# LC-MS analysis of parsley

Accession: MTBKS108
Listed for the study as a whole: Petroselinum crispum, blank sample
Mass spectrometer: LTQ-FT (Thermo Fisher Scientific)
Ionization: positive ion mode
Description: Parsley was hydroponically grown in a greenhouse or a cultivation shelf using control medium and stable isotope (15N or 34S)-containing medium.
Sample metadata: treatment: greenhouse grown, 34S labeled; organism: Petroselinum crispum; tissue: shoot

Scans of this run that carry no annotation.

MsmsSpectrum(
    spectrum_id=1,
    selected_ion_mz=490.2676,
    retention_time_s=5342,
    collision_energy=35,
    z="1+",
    moz=[237.0535, 238.1765, 297.1346, 381.7868, 382.9882, 383.9181, 433.2278, 455.4661, 473.3352, 473.9599],
    RelativeIntensity=[9, 14, 14, 23, 46, 100, 17, 18, 49, 13]
)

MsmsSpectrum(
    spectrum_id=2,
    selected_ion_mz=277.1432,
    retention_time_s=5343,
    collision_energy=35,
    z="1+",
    moz=[82.9735, 194.8699, 216.9519, 219.2281, 221.1944, 231.1916, 235.2516, 248.1858, 249.3134, 259.1917],
    RelativeIntensity=[61, 7, 23, 16, 13, 20, 100, 9, 10, 69]
)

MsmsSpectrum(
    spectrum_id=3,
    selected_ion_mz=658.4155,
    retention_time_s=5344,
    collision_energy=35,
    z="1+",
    moz=[229.1788, 307.0748, 443.3868, 461.3024, 479.3584, 517.3833, 587.5245, 605.4035, 623.0633, 640.3784],
    RelativeIntensity=[8, 4, 13, 100, 12, 16, 5, 45, 13, 21]
)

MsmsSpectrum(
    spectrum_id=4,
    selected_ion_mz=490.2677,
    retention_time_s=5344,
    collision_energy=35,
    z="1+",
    moz=[237.1774, 238.0752, 382.4656, 383.2422, 384.0466, 403.2799, 413.4196, 455.8314, 473.3016, 474.0042],
    RelativeIntensity=[14, 11, 14, 65, 100, 10, 13, 28, 37, 15]
)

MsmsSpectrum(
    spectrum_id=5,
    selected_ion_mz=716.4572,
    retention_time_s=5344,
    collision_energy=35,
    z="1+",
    moz=[467.2612, 491.3065, 501.5806, 507.1922, 519.5709, 623.4451, 624.3333, 648.9805, 678.9889, 698.6960],
    RelativeIntensity=[23, 100, 10, 9, 39, 10, 12, 9, 13, 9]
)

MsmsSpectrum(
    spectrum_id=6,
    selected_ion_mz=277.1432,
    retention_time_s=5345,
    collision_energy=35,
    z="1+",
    moz=[82.9868, 118.9904, 121.9917, 139.1166, 149.0994, 194.9758, 231.0142, 235.2259, 258.2755, 259.1372],
    RelativeIntensity=[83, 6, 10, 5, 7, 10, 9, 100, 10, 36]
)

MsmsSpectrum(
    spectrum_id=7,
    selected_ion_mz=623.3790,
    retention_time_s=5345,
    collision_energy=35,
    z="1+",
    moz=[371.1638, 461.3807, 537.2937, 563.2730, 569.4939, 577.4315, 587.6287, 604.8271, 605.4769, 606.2213],
    RelativeIntensity=[14, 12, 15, 14, 12, 12, 28, 17, 100, 19]
)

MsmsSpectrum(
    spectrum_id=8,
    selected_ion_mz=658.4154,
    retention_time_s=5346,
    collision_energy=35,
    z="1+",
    moz=[307.3406, 461.4104, 462.4756, 480.3843, 518.5483, 606.3752, 623.6616, 624.6370, 627.6812, 641.4708],
    RelativeIntensity=[9, 54, 100, 19, 16, 74, 12, 9, 9, 34]
)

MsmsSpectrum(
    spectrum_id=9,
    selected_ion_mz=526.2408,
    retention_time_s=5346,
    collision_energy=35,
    moz=[201.1878, 255.8246, 368.4492, 390.2090, 408.4702, 450.0580, 452.2073, 456.3593, 508.1280, 508.9489],
    RelativeIntensity=[62, 80, 67, 69, 62, 83, 96, 71, 100, 85]
)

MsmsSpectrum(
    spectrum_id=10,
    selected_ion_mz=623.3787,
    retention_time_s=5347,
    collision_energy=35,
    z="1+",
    moz=[215.1470, 307.2263, 309.0399, 341.3444, 371.2980, 459.4900, 519.3386, 549.2851, 587.4315, 605.3254],
    RelativeIntensity=[13, 14, 21, 13, 16, 14, 14, 14, 25, 100]
)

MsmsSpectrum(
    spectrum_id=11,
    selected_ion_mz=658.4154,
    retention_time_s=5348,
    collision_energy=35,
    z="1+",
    moz=[307.2698, 444.3373, 457.2457, 461.4781, 462.4626, 480.5840, 518.4238, 606.2703, 624.2779, 641.3482],
    RelativeIntensity=[16, 12, 7, 52, 100, 15, 10, 36, 10, 19]
)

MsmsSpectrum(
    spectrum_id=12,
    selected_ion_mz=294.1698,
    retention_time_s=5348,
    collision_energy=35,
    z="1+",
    moz=[218.1833, 230.2491, 238.2229, 248.1361, 249.1058, 250.0757, 253.2838, 258.2068, 276.2305, 277.0737],
    RelativeIntensity=[8, 14, 7, 17, 66, 13, 8, 17, 100, 18]
)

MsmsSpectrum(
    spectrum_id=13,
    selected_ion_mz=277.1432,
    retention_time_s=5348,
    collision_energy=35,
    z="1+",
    moz=[82.9847, 124.1058, 147.9665, 196.0246, 232.1401, 233.9322, 234.9201, 236.2627, 250.3152, 260.0586],
    RelativeIntensity=[51, 23, 63, 33, 38, 17, 32, 69, 45, 100]
)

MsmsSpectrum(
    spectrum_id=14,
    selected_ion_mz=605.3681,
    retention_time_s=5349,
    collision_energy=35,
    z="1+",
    moz=[323.2328, 341.2169, 355.0500, 359.3931, 415.1702, 433.2410, 464.3378, 531.3635, 569.4357, 587.4393],
    RelativeIntensity=[10, 14, 8, 16, 29, 37, 16, 19, 30, 100]
)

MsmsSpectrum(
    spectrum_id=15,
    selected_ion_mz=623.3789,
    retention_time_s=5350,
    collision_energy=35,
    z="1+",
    moz=[227.2177, 479.3481, 491.4260, 493.2108, 519.5822, 563.2380, 565.3675, 587.6026, 605.3294, 611.2418],
    RelativeIntensity=[16, 13, 11, 10, 10, 14, 10, 14, 100, 20]
)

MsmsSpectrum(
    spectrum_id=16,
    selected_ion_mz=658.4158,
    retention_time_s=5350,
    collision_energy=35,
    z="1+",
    moz=[229.0624, 307.2752, 443.9525, 461.5027, 462.4438, 480.3008, 588.3690, 606.3852, 623.4754, 641.3392],
    RelativeIntensity=[8, 7, 11, 34, 100, 16, 5, 52, 7, 19]
)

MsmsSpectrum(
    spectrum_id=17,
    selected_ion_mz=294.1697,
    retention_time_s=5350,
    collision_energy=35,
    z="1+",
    moz=[235.2927, 236.2454, 246.1077, 250.1873, 252.9045, 264.1567, 266.0671, 276.1677, 277.1443, 278.7529],
    RelativeIntensity=[23, 30, 16, 25, 17, 21, 52, 100, 34, 14]
)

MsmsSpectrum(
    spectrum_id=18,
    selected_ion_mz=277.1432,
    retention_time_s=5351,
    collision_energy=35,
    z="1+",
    moz=[83.8658, 123.8335, 134.9969, 147.9165, 235.2658, 242.7228, 249.0576, 250.0985, 259.2928, 260.1909],
    RelativeIntensity=[19, 18, 16, 44, 34, 17, 18, 21, 16, 100]
)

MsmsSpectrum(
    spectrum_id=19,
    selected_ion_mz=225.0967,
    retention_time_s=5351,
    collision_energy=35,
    moz=[147.0578, 155.0235, 168.9939, 179.0146, 183.2079, 184.0350, 189.0637, 197.0708, 207.0553, 209.1342],
    RelativeIntensity=[14, 13, 16, 18, 52, 94, 14, 17, 100, 11]
)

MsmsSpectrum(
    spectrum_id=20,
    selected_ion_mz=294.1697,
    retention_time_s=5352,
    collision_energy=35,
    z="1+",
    moz=[234.1586, 247.9946, 249.1922, 252.1785, 258.1161, 264.1194, 266.2383, 267.1772, 276.1900, 277.2184],
    RelativeIntensity=[17, 22, 58, 12, 17, 11, 42, 13, 100, 22]
)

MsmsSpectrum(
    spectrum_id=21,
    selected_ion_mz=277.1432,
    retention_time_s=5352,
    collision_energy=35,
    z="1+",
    moz=[82.9355, 123.9417, 148.0996, 168.0223, 234.9828, 236.1752, 249.1572, 260.2584, 261.0980, 263.0648],
    RelativeIntensity=[100, 12, 24, 7, 22, 26, 11, 51, 14, 7]
)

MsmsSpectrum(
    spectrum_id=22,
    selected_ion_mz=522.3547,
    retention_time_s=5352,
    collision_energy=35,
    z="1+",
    moz=[184.0845, 337.2204, 504.3628],
    RelativeIntensity=[37, 7, 100]
)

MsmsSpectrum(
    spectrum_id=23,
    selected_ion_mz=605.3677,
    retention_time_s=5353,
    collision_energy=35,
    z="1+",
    moz=[229.1720, 323.2376, 341.2110, 359.3214, 415.1843, 433.3085, 464.3716, 531.4022, 569.3731, 587.3847],
    RelativeIntensity=[24, 18, 43, 21, 16, 27, 16, 19, 37, 100]
)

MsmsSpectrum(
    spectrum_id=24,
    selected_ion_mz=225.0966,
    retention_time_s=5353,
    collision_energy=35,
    moz=[140.9250, 155.1157, 168.9859, 178.9497, 183.2079, 184.0069, 189.0155, 197.2197, 206.9325, 207.9826],
    RelativeIntensity=[17, 17, 16, 14, 49, 100, 15, 17, 100, 10]
)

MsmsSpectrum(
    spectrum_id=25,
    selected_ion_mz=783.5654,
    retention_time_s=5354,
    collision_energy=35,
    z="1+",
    moz=[425.3076, 489.0751, 503.4256, 521.4373, 651.4271, 693.4671, 719.2131, 737.5095, 751.4329, 765.0895],
    RelativeIntensity=[24, 25, 66, 35, 51, 27, 29, 55, 26, 100]
)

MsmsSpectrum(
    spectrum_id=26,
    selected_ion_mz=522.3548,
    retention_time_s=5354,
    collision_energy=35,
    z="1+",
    moz=[183.9663, 503.7845, 504.4020],
    RelativeIntensity=[38, 5, 100]
)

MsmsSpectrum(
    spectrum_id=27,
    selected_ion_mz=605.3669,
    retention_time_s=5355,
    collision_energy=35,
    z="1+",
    moz=[227.0849, 229.1968, 299.2238, 323.2296, 341.2024, 359.1489, 415.2997, 433.2672, 569.4594, 587.3942],
    RelativeIntensity=[22, 28, 22, 18, 61, 27, 41, 54, 45, 100]
)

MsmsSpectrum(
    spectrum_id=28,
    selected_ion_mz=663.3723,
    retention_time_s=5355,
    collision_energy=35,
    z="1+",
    moz=[413.2144, 491.2709],
    RelativeIntensity=[19, 100]
)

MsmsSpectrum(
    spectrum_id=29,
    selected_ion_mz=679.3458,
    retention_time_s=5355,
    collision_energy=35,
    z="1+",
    moz=[206.0379, 507.2643, 517.5168, 545.3229, 605.7274, 619.4735, 635.4218, 643.3226, 660.7380, 661.3790],
    RelativeIntensity=[25, 100, 26, 44, 22, 48, 21, 30, 57, 63]
)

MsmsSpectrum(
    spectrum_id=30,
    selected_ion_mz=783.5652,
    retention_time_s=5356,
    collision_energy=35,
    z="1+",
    moz=[423.1986, 473.3068, 503.1980, 535.2890, 579.3846, 581.2428, 621.2466, 704.0749, 719.4160, 765.2462],
    RelativeIntensity=[26, 22, 72, 19, 29, 23, 44, 32, 31, 100]
)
